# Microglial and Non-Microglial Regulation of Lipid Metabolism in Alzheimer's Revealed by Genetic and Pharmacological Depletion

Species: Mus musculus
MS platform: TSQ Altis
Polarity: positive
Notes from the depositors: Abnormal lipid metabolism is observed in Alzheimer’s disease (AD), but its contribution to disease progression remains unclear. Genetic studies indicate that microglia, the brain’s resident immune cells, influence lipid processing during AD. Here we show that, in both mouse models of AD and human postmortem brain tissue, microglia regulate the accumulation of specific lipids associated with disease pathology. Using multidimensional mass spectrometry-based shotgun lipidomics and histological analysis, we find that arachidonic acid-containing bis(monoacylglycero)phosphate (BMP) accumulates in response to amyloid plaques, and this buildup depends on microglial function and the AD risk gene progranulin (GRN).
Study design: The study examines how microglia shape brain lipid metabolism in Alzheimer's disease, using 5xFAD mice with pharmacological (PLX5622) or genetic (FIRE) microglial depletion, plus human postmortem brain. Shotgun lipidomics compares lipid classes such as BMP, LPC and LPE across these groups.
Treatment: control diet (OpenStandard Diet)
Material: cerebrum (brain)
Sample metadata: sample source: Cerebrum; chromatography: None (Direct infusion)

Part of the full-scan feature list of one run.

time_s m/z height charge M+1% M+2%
2 404.2 1.4e5 - - -
2 583.2 5.0e4 - - -
3 155.0 5.6e5 1 12 -
3 317.1 3.3e5 - - -
3 423.2 2.6e5 - - -
4 338.0 1.1e6 1 31 -
4 225.0 3.4e5 - - -
4 315.1 2.3e5 - - -
4 599.2 1.3e5 - - -
4 573.8 6.6e4 - - -
4 562.0 6.3e4 - - -
4 594.4 4.8e4 - - -
5 223.1 4.7e5 1 18 -
5 251.0 4.2e5 - - -
5 477.5 7.2e4 - - -
5 196.0 6.0e4 - - -
5 434.3 5.7e4 - - -
5 475.4 2.6e4 - - -
5 305.1 3.1e6 1 13 12
5 327.1 1.1e6 1 23 -
5 325.1 2.7e5 - - -
5 266.1 1.7e5 - - -
5 597.3 7.3e4 - - -
5 598.2 4.9e4 - - -
6 211.0 4.5e5 - - -
6 563.4 1.3e5 - - -
6 518.3 1.1e5 - - -
6 519.2 7.7e4 - - -
6 473.3 7.0e4 - - -
6 471.1 6.9e4 - - -
6 396.3 6.7e4 - - -
6 592.9 5.0e4 - - -
6 472.0 4.7e4 - - -
6 493.2 4.5e4 - - -
6 498.2 4.0e4 - - -
7 243.0 6.6e5 - - -
7 214.1 3.5e5 - - -
7 215.0 1.9e5 - - -
7 562.7 6.7e4 - - -
7 464.4 5.3e4 - - -
8 183.1 1.1e6 - - -
8 197.0 5.3e5 - - -
8 556.2 7.3e4 - - -
10 430.8 9.1e4 - - -
10 526.2 8.0e4 - - -
10 458.3 7.6e4 - - -
10 412.5 2.1e4 - - -
11 455.2 1.7e5 - - -
11 461.2 9.8e4 - - -
11 488.2 8.8e4 - - -
11 447.2 8.4e4 - - -
11 492.2 7.4e4 - - -
11 391.9 7.2e4 - - -
11 538.5 5.7e4 - - -
11 539.4 5.5e4 - - -
11 599.4 5.1e4 - - -
11 342.3 4.4e4 - - -
11 520.0 3.8e4 - - -
12 384.1 2.1e5 - - -
12 495.3 1.4e5 - - -
12 496.3 1.3e5 - - -
12 545.3 1.2e5 - - -
12 386.3 1.2e5 - - -
12 464.2 1.0e5 - - -
12 536.3 9.5e4 - - -
12 543.1 6.8e4 - - -
12 374.1 5.7e4 - - -
12 476.2 5.1e4 - - -
12 581.2 4.9e4 - - -
12 342.1 4.8e4 - - -
12 492.8 3.5e4 - - -
12 466.2 3.3e4 - - -
13 441.2 2.0e5 1 36 -
13 576.2 1.1e5 - - -
13 402.7 1.1e5 - - -
13 591.3 9.9e4 - - -
13 542.2 8.6e4 - - -
13 504.3 8.5e4 - - -
13 512.3 8.2e4 - - -
13 500.4 8.0e4 - - -
13 428.2 6.9e4 - - -
13 556.6 6.0e4 - - -
13 567.4 4.5e4 - - -
13 439.6 4.4e4 - - -
13 150.1 3.5e4 - - -
14 407.7 1.4e5 - - -
14 569.3 1.2e5 - - -
14 570.3 1.0e5 - - -
14 493.2 9.0e4 - - -
14 571.4 8.5e4 - - -
14 582.3 8.5e4 - - -
14 452.5 6.5e4 - - -
14 442.1 5.1e4 - - -
14 554.0 4.1e4 - - -
14 154.0 4.1e4 - - -
14 190.0 2.6e4 - - -
14 369.2 3.0e5 1 24 -
14 454.2 1.0e5 - - -
14 517.3 1.0e5 - - -
14 579.6 9.5e4 - - -
